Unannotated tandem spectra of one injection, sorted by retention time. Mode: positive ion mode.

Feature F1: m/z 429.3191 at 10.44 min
[429.320,100.0]

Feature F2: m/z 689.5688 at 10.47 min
[689.569,100.0]; [687.532,1.0]; [574.482,2.7]; [573.490,7.6]; [408.318,2.4]; [407.315,7.6]; [367.201,1.1]; [253.113,1.3]

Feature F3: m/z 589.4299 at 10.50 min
[589.427,100.0]; [587.458,4.2]; [587.397,5.2]; [221.112,5.9]

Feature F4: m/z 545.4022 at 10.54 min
[545.402,100.0]; [543.411,4.0]; [193.086,6.7]; [181.084,4.3]

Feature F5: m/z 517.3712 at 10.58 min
[517.372,100.0]; [515.356,4.2]

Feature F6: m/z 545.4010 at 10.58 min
[545.404,100.0]

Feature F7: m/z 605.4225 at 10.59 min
[605.424,100.0]; [263.238,10.0]; [245.227,5.4]; [193.156,5.6]; [167.143,7.6]

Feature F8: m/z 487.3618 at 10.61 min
[487.362,100.0]; [485.381,2.1]; [485.332,2.6]

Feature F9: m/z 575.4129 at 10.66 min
[575.413,100.0]; [573.389,3.4]; [573.296,1.9]; [181.077,2.0]

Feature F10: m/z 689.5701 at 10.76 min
[689.569,100.0]; [477.396,0.6]; [379.283,0.6]; [366.270,2.4]; [365.268,9.3]; [347.295,1.1]; [267.195,0.7]

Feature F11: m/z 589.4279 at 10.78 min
[589.428,100.0]; [587.418,7.2]

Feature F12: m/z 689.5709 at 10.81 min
[689.571,100.0]; [477.394,1.3]; [366.274,1.6]; [365.268,6.5]; [347.295,1.4]; [267.192,0.8]

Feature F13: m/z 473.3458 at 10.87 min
[473.347,100.0]; [471.329,4.5]; [179.072,4.0]

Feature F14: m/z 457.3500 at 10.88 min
[457.352,100.0]

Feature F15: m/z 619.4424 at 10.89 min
[619.441,100.0]; [617.549,3.9]; [617.466,5.5]; [617.383,2.7]; [617.324,3.7]; [616.565,4.5]; [540.005,11.2]; [477.994,3.2]; [455.984,3.9]; [415.976,3.6]; [300.297,4.1]; [282.279,3.0]; [237.112,5.1]

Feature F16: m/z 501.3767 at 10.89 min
[501.379,100.0]; [499.371,4.9]; [195.099,4.6]; [181.084,3.7]

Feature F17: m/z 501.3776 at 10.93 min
[501.375,100.0]; [181.082,4.1]

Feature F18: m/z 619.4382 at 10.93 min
[619.440,100.0]; [617.542,6.3]; [616.567,4.6]; [558.020,3.1]; [540.007,10.3]; [477.991,2.9]; [475.991,4.1]; [413.983,3.8]; [393.970,2.7]; [300.296,2.6]; [282.279,7.9]; [221.112,2.6]; [181.083,2.9]

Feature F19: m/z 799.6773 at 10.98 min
[799.679,100.0]; [797.748,7.7]; [796.550,4.0]; [478.390,4.6]; [477.398,23.0]; [463.373,7.2]; [407.327,4.4]; [359.301,8.1]; [345.273,7.2]; [267.123,4.7]; [253.144,4.2]

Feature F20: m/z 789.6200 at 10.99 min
[789.623,100.0]; [787.682,16.4]; [787.599,6.7]; [786.671,8.8]; [721.622,13.0]; [673.526,5.5]; [448.354,5.5]; [335.214,5.5]; [295.155,6.1]

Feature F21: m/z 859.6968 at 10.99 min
[859.695,100.0]; [857.712,25.2]; [675.557,4.0]; [433.327,9.4]; [405.296,4.7]; [295.149,3.9]; [197.076,5.9]

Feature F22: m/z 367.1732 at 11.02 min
[367.177,100.0]; [365.190,70.3]; [307.153,56.9]; [284.303,40.5]; [237.111,94.3]; [195.099,47.7]; [183.064,84.6]; [181.081,55.4]

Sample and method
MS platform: maXis
Study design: Synthetic mixtures of acyl esters were made by esterification with fatty acids of different chain lengths and analysed by LC-MS/MS to create reference MS/MS spectra. These spectra support reverse metabolomics searches of public data. No biological comparison is designed.
Sample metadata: method: LC-MS/MS, maXis Q-ToF, positive mode; material: synthetic acyl ester mixture with fatty acid C6:0; run type: standard
Study: Synthetic mixtures of acyl esters
Accession: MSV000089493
